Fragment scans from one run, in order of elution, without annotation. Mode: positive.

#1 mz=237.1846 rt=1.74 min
182.062 100
122.033 97
57.010 76
164.046 54
142.884 47
220.133 46
95.105 44
58.984 44
221.009 39
80.973 36
150.050 26
154.145 21
86.913 21
232.744 20
70.095 18
192.127 17
192.966 17
101.103 17
184.007 14
207.913 13
40.954 12
116.971 12
209.912 11
186.024 11
195.872 11
130.145 11
56.032 10
203.182 10

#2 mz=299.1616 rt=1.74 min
281.033 100
57.018 70
282.974 65
54.914 44
253.058 27
84.993 26
111.099 22
69.037 22
228.889 21
189.163 18
98.997 17
97.017 16
81.082 16
282.106 15
146.992 15
123.047 15
175.115 14
284.920 13
271.282 13
149.007 12
227.220 12
135.089 11
213.069 11
269.014 11
144.960 10
141.056 10
184.993 9
105.090 9

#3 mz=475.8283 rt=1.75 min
238.973 100
369.200 81
225.014 73
221.080 70
295.107 66
299.046 54
166.997 44
149.092 37
355.052 17
281.082 15
313.172 14
226.951 13
91.041 10
72.988 8
223.276 4
285.027 3
90.002 2
298.265 2

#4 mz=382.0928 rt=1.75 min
241.025 100
197.055 54
258.921 39
164.124 31
57.075 25
58.937 24
115.080 13
215.193 13
85.903 11
210.035 10
225.197 10
170.138 8
367.712 8
320.272 8
296.758 8
141.844 7
73.006 7
139.890 7
124.943 7
300.127 6
287.156 6
251.991 6
228.239 6
332.384 5
180.921 5
256.961 5
88.115 5
213.221 5

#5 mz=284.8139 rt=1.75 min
159.938 100
98.980 57
269.014 53
62.965 47
142.031 45
216.037 36
144.040 29
160.967 26
87.994 24
143.055 23
125.027 22
261.888 14
243.973 12
172.034 12
169.819 11
88.989 9
130.049 9
271.139 9
225.087 9
267.081 8
223.018 8
183.118 8
190.040 7
213.870 7
187.803 7
187.127 7
180.877 6
255.971 6

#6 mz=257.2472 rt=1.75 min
57.972 100
230.146 77
123.113 64
57.045 64
184.066 63
216.155 49
175.974 45
83.110 45
176.943 29
211.962 28
143.182 28
94.975 27
105.083 27
132.868 24
130.078 24
107.951 22
122.164 21
212.969 21
240.984 21
114.056 21
140.111 21
239.976 19
216.917 19
59.925 18
85.108 17
135.123 16
189.906 16
195.106 16

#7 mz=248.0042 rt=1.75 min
220.164 100
224.956 72
66.907 56
98.927 50
188.065 49
70.973 47
231.024 47
129.028 40
105.097 40
143.064 39
165.963 37
164.037 36
130.000 35
230.166 34
109.084 32
116.088 29
69.052 29
101.010 28
132.869 28
87.075 27
155.175 27
206.074 25
172.915 25
177.006 24
159.899 24
93.024 24
120.080 23
172.032 23

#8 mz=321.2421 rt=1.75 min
99.062 100
121.024 16
275.000 12
107.007 11
190.991 11
148.833 10
171.175 10
85.098 10
56.996 9
143.050 9
261.167 9
209.094 9
141.076 8
181.042 8
263.247 8
292.988 8
285.110 8
95.113 8
131.051 7
161.085 7
303.132 7
257.241 6
231.862 6
297.759 6
227.070 6
250.961 6
184.843 6
162.966 5

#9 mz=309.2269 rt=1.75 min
239.037 100
221.100 74
225.045 36
73.038 18
90.989 13
56.940 7
227.032 6
101.076 3
69.010 3
95.119 3
84.987 3
54.934 3
135.178 2
58.934 2
71.023 2
162.960 2
181.144 2
223.135 2
237.938 2

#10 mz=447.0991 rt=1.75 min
149.033 100
361.002 78
99.013 30
71.034 28
166.984 25
72.973 18
85.109 17
90.998 15
358.877 15
56.984 13
100.016 12
359.950 12
225.095 11
342.874 11
222.952 7
150.941 6
429.279 6
93.075 5
301.052 5
360.257 4
343.282 4
75.019 4
341.181 3
270.865 3
345.098 3
227.113 3
282.311 2
326.826 2

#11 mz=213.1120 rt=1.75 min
69.097 100
98.989 66
141.057 45
56.946 37
97.057 27
111.039 26
83.071 21
95.061 21
126.032 20
157.080 19
81.031 18
195.230 16
107.037 16
71.069 14
113.069 13
135.092 12
171.060 11
137.037 11
125.052 11
139.131 11
167.035 11
120.991 11
149.042 11
87.996 10
143.016 10
128.966 8
79.082 7
67.045 6

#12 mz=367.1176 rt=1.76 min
244.147 100
243.797 81
226.018 69
59.005 65
57.048 24
84.875 12
144.942 10
136.858 10
261.853 10
139.030 10
117.025 9
185.022 7
349.294 7
284.843 7
91.069 7
192.984 6
242.980 6
293.258 6
320.904 6
187.011 5
68.998 5
203.078 5
100.855 5
70.052 5
263.196 5
70.980 4
310.717 4
224.946 4

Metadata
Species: Homo sapiens
MS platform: Orbitrap Eclipse
Method: MS/MS in quadrupole linear ion trap
Material: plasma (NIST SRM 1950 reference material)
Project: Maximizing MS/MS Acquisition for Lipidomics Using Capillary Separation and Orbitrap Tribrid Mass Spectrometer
